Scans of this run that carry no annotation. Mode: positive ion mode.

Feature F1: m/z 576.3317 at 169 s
strong (>30%): 531.271 576.332
medium (5-30%): 119.085 133.065 263.131 397.204
weak (<5%): 149.021 235.145 243.105 411.183

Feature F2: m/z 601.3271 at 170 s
strong (>30%): 601.320
medium (5-30%): 71.062 583.272
weak (<5%): 59.067 69.051 89.063 133.083 245.077 301.146 364.194 437.188 533.297 541.161 541.276 541.314 541.345

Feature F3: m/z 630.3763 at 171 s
strong (>30%): 531.271 630.377
medium (5-30%): 100.113 397.202
weak (<5%): 119.087 133.066 237.166 243.108 263.127 301.139 352.105 411.189 568.218 572.202

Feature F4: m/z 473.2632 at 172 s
strong (>30%): 473.267
medium (5-30%): 59.063
weak (<5%): 88.112 261.007 301.136 394.352 410.347 412.946 413.205 413.260 413.282 415.284 417.242 438.335 455.330 455.408 456.335 456.375

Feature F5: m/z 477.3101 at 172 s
strong (>30%): 477.310
medium (5-30%): 59.063 213.002 403.223 417.231 442.307 442.388 460.288
weak (<5%): 102.135 199.144 301.128 301.157 335.127 391.397 442.342 459.276

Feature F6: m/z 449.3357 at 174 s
strong (>30%): 59.063 449.334
weak (<5%): 171.159 221.009 363.304 366.156 367.253 386.368 387.291 432.332

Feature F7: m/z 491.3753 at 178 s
strong (>30%): 482.859 491.374
medium (5-30%): 124.084 133.089 321.202 362.218 456.353 474.312
weak (<5%): 59.063 89.059 100.115 101.111 309.174 309.202 357.338 418.243 455.204 459.300

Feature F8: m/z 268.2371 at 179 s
strong (>30%): 143.154 209.159 251.188 268.238
medium (5-30%): 84.079 125.105 126.093 152.106 152.117 157.104 164.951 191.161 209.180 226.158 251.153
weak (<5%): 103.078 167.149 185.158

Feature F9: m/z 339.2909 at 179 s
strong (>30%): 339.287
medium (5-30%): 59.063 60.082 158.995 238.113 256.963 321.203
weak (<5%): 61.084 83.084 102.131 107.088 114.962 125.032 127.088 213.160 279.024 280.926 297.162

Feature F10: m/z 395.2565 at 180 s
strong (>30%): 59.064 274.940 303.268 321.210 335.226 353.943 377.303 378.330
medium (5-30%): 57.071 84.082 84.087 116.141 117.108 137.140 147.074 167.081 264.962 290.944

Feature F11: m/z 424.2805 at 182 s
strong (>30%): 424.280
medium (5-30%): 237.150 239.145 266.150 323.223 407.334 422.274
weak (<5%): 88.113 96.994 133.084 149.024 222.127 264.125 310.143 315.253 364.211 378.283 407.356

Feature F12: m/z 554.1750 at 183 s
strong (>30%): 355.069 371.102
medium (5-30%): 207.032 223.066 266.999 281.051 297.085 419.176 420.187 537.151 554.173
weak (<5%): 341.016 419.222 519.145 537.426

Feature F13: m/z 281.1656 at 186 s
strong (>30%): 149.022 150.027 151.027
medium (5-30%): 206.087 207.091 281.164
weak (<5%): 121.028 122.030 123.031 205.085 239.149

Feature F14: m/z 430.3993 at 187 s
strong (>30%): 59.063 430.395
medium (5-30%): 88.113 102.126 262.154 311.287 389.167
weak (<5%): 88.122 89.109 95.087 99.090 119.091 137.094 142.084 156.101 370.069 389.230 395.305

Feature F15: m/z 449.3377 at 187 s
strong (>30%): 59.062 367.283 449.338
medium (5-30%): 389.269
weak (<5%): 104.993 171.151 301.143 315.232 375.247 389.247

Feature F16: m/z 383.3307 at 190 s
strong (>30%): 301.141 323.226 383.330
medium (5-30%): 365.316
weak (<5%): 81.071 291.267 309.212 324.224 341.237

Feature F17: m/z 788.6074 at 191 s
strong (>30%): 309.209 443.271 444.264 728.514 728.550 771.597
medium (5-30%): 133.089 184.072 310.209 384.253 444.292 603.523 611.457 636.501 647.485 668.522 770.497 770.521

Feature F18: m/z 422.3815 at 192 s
strong (>30%): 405.353 422.377
medium (5-30%): 89.061 133.083 195.123 299.290 323.228 327.042 339.199
weak (<5%): 150.132 209.129 323.248 381.210 381.237 387.323 405.267 405.396

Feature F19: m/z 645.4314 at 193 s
strong (>30%): 301.139
medium (5-30%): 301.072 367.283 585.394 645.425
weak (<5%): 177.090

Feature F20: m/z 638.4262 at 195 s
strong (>30%): 638.425
medium (5-30%): 59.063
weak (<5%): 337.020 338.016 339.286 582.239 582.264 621.310

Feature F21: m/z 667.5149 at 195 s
strong (>30%): 667.514
medium (5-30%): 309.211 323.226 607.498
weak (<5%): 301.141 324.236 383.239 383.259 607.392 665.388 665.428

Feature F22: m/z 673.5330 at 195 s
strong (>30%): 329.240 673.528
medium (5-30%): 367.281 613.507
weak (<5%): 389.262 631.510

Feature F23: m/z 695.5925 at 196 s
strong (>30%): 351.306 580.535 695.594
medium (5-30%): 59.062 329.247 350.301 579.543 635.385 635.476 635.513 637.347

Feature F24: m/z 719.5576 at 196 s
strong (>30%): 719.552
medium (5-30%): 184.077 329.246 413.265
weak (<5%): 184.089 185.073 441.301 659.271 659.288 659.415 675.487

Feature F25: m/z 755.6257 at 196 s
strong (>30%): 219.179 365.122 411.246 695.485 695.509
medium (5-30%): 59.062 163.116 329.236 363.314 408.281 410.240 626.302 635.486 695.460 714.482 738.378 755.623
weak (<5%): 695.544

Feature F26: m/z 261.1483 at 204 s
strong (>30%): 98.975 139.999 141.000 158.993 159.036 201.013 201.064 220.096
medium (5-30%): 55.021 141.104 159.995 219.139 226.181 244.192

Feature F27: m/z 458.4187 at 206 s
strong (>30%): 88.113 458.423
medium (5-30%): 59.065 315.183 397.292 412.368 423.336 441.312 441.334
weak (<5%): 135.111 145.093 153.014 173.140 366.415 375.207 398.290 398.309 423.372

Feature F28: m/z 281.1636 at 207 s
strong (>30%): 149.024 150.027 151.027
medium (5-30%): 206.092 207.093 281.163
weak (<5%): 121.025 122.032 198.121 205.088

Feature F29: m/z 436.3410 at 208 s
strong (>30%): 149.023 391.284 436.340
medium (5-30%): 167.033 279.162 419.375
weak (<5%): 71.088 113.135 261.046 261.139 261.156 377.121 401.347

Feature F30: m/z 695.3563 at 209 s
strong (>30%): 695.361
medium (5-30%): 580.539
weak (<5%): 59.063 184.070

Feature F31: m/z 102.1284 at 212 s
strong (>30%): 60.047 102.128
medium (5-30%): 60.082
weak (<5%): 58.066 61.068 84.083

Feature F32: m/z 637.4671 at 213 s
strong (>30%): 581.244 637.463
medium (5-30%): 525.184
weak (<5%): 133.082 177.110 265.160 337.023 358.356 358.369 359.362 449.150 449.175 575.326 577.321 593.267 628.941 628.951 628.979

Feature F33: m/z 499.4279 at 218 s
strong (>30%): 499.422
medium (5-30%): 59.063 413.268
weak (<5%): 109.073 285.164 295.203 323.215 335.122 338.259 345.948 373.985 381.293 390.301 397.290 439.314 458.291 464.379 482.393

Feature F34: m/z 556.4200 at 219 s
strong (>30%): 177.090 371.223
medium (5-30%): 89.062 133.061 133.084 221.138 223.095 251.090 269.102 521.379 539.282 539.384 539.411
weak (<5%): 195.116 225.055 413.269 526.289 554.641

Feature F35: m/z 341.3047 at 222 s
strong (>30%): 341.301
medium (5-30%): 71.089 229.036 254.164 301.128
weak (<5%): 57.076 59.062 59.068 88.117 145.094 152.061 153.064 165.071 265.061 267.118 296.291

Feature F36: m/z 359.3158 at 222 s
strong (>30%): 341.308 342.095 359.312
medium (5-30%): 97.101 125.130 197.090 267.271 301.131 301.147 341.359
weak (<5%): 57.075 59.060 109.099 215.029 341.082 341.335

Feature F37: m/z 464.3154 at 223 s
strong (>30%): 74.097 423.325 447.284 464.309
medium (5-30%): 88.112 181.026 391.279
weak (<5%): 59.061 83.050 149.025 267.274 343.011 447.218

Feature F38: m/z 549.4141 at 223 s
strong (>30%): 489.247 549.417
medium (5-30%): 204.979 317.103 489.172 532.275 540.893 540.920
weak (<5%): 89.062 102.069 133.081 160.989 177.114 188.984 221.131 273.110 377.136 532.385

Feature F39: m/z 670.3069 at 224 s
strong (>30%): 653.281
medium (5-30%): 541.150 597.215 670.308

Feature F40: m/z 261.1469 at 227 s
strong (>30%): 98.977 99.976 160.001 160.032 177.066
medium (5-30%): 54.992 88.111 139.997 140.007 158.996 201.023 201.058 226.156 226.180

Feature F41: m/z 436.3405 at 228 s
strong (>30%): 149.023 391.285 436.341
medium (5-30%): 167.033 279.161
weak (<5%): 71.087 113.131 217.055 261.040 261.146 278.208 377.125 383.319 401.318 401.341 419.309

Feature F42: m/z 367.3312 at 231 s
strong (>30%): 88.113 89.116 367.335
medium (5-30%): 322.310
weak (<5%): 88.078 159.116 280.093 301.144 349.209

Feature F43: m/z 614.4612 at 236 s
strong (>30%): 614.459
medium (5-30%): 177.089 336.132
weak (<5%): 281.011 335.123 413.266 414.269 415.228 415.247 425.326 425.344 439.332 467.361 489.051 579.472 579.522 597.443 597.478

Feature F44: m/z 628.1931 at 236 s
strong (>30%): 355.067 371.099 628.195
medium (5-30%): 223.061 266.996 281.051 297.080 341.016 429.088 445.118 593.157
weak (<5%): 207.030 241.073 389.111 611.154 611.180

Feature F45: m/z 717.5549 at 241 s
strong (>30%): 717.547
medium (5-30%): 184.073
weak (<5%): 177.092 327.257 327.349 391.300 392.286 699.487 699.537 715.257

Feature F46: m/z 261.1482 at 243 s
strong (>30%): 98.975 140.000 149.024 159.025
medium (5-30%): 99.976 140.996 141.008 141.038 158.986 158.994 201.062 244.160
weak (<5%): 159.995

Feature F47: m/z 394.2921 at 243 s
strong (>30%): 149.022 150.027 151.028 152.030 394.293
medium (5-30%): 167.032 168.038 169.038 170.042 281.164 282.168
weak (<5%): 57.072 71.087 72.091 113.132 114.137 263.152 280.158

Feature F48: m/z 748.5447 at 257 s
strong (>30%): 748.547
medium (5-30%): 184.072 730.541

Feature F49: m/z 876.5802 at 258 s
strong (>30%): 876.573
medium (5-30%): 577.516 603.525 603.540
weak (<5%): 184.076 486.381 577.542 603.565 605.549 605.586 688.449 716.440 794.544 814.688 817.574 858.546 858.604 859.616

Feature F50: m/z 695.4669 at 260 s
strong (>30%): 219.174 695.475
medium (5-30%): 580.536
weak (<5%): 163.110 184.073 203.143 566.318 622.384 678.441

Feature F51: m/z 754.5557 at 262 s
strong (>30%): 754.555
medium (5-30%): 184.073
weak (<5%): 359.256 413.269 414.264 510.316 571.467 595.455 595.497 613.482 662.619 672.437 672.461 696.463 696.543 736.498 752.098

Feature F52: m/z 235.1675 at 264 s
strong (>30%): 235.167
medium (5-30%): 57.074 179.104
weak (<5%): 91.058 123.043 147.113 217.106 218.108

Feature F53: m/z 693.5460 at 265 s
strong (>30%): 413.264 414.270 415.273 693.546
medium (5-30%): 184.071 301.137 302.132 302.145 303.147 413.282 467.351 578.482 675.548
weak (<5%): 414.296 439.350 658.384 676.438

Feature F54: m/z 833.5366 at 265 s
strong (>30%): 833.546
medium (5-30%): 219.173 598.341 704.394 760.450 816.516
weak (<5%): 163.110 184.068 362.175 514.298 524.262 542.286 542.312 580.341 648.324 686.362 686.417 742.417

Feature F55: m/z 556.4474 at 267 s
strong (>30%): 133.085 371.230 450.410 538.428 539.416
medium (5-30%): 177.094 177.112 195.075 238.172 257.171 278.152 327.214 450.382 496.281 521.398 521.437

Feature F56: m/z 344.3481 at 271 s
strong (>30%): 327.078 344.351
medium (5-30%): 251.002 303.145 327.001 327.203
weak (<5%): 88.109 98.985 152.063 174.988 175.012 177.109 181.107 215.025 229.103 233.036 251.044 327.174

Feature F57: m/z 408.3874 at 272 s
strong (>30%): 149.023 391.282
medium (5-30%): 167.035 279.158 408.385
weak (<5%): 71.087 113.134 121.030 261.148

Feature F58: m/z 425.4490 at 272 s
strong (>30%): 88.113 425.447
medium (5-30%): 338.213 407.390
weak (<5%): 102.121

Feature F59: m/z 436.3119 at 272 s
strong (>30%): 149.022 391.283 419.319
medium (5-30%): 167.036 261.144 275.168 279.158 293.166 376.294 377.127 419.380
weak (<5%): 71.087 113.133 127.150 372.252 395.092 419.403

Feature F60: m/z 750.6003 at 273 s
strong (>30%): 184.072 413.266
medium (5-30%): 185.075 732.533
weak (<5%): 186.078 494.315 609.530 748.160

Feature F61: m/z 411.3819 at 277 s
strong (>30%): 109.103 393.347 393.367
medium (5-30%): 67.056 81.072 88.116 127.115 133.036 143.086 150.026 151.029 213.155 281.166 310.167 311.286 369.184 393.387 394.293

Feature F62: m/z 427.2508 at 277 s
strong (>30%): 427.253
medium (5-30%): 88.114 164.984 179.002 247.065 329.142
weak (<5%): 59.066 101.057 105.026 111.045 149.117 185.118 261.082 409.354 409.376

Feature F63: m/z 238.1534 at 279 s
strong (>30%): 84.081 112.049 196.147 238.154
medium (5-30%): 85.041 88.109 95.027 115.038 154.024 154.096 155.077 180.127 196.100 196.117 221.153
weak (<5%): 193.162

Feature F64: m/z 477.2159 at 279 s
strong (>30%): 335.176 361.095 417.156
medium (5-30%): 59.063 215.142 223.049 271.201 279.112 305.032
weak (<5%): 213.165 271.212 297.121 418.164

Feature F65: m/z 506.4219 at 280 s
strong (>30%): 88.111 506.423
medium (5-30%): 321.113 377.173 433.149 465.321 489.302
weak (<5%): 59.064 171.138 184.071 377.086 433.224 433.245 433.267 453.371 489.223 489.334 504.848

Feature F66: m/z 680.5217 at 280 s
strong (>30%): 59.063 184.073 621.310 680.522
medium (5-30%): 60.065 509.186 565.247 678.200
weak (<5%): 60.084 335.176 453.123 622.314

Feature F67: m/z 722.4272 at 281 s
strong (>30%): 621.310 722.427
medium (5-30%): 102.128
weak (<5%): 101.107 184.073 509.183 565.250

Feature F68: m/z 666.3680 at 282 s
strong (>30%): 621.309 666.366
medium (5-30%): 509.183 565.244
weak (<5%): 335.178 433.153 453.120

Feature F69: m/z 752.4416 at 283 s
strong (>30%): 132.138 752.436
medium (5-30%): 184.072
weak (<5%): 86.097 115.086 132.112 185.075 186.072 478.330 621.318 643.261 734.522 734.554

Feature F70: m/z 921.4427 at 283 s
strong (>30%): 643.290 921.441
medium (5-30%): 301.140

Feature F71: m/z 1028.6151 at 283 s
strong (>30%): 621.307 638.332
medium (5-30%): 565.245
weak (<5%): 391.286 509.182

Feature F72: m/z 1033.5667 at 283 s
strong (>30%): 413.263 643.290 1033.564
medium (5-30%): 412.415
weak (<5%): 413.418

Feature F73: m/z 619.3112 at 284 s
strong (>30%): 478.422
medium (5-30%): 196.164 509.191
weak (<5%): 184.077 265.091 602.390

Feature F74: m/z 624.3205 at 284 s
strong (>30%): 624.317
medium (5-30%): 511.190 512.193 568.258
weak (<5%): 223.049 224.054 272.210 273.214 280.116 281.119 336.181 337.181 435.152 454.119 455.127 456.129 510.190 567.251

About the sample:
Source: Homo sapiens
Time: 24 h
Genotype: GCKR P446L overexpression
Strain: HuH-7 Lok
Method: positive mode QTOF lipidomics
Treatment: oleic acid 200 uM
Medium: delipidated serum DMEM
Material: cultured hepatoma cells
Project: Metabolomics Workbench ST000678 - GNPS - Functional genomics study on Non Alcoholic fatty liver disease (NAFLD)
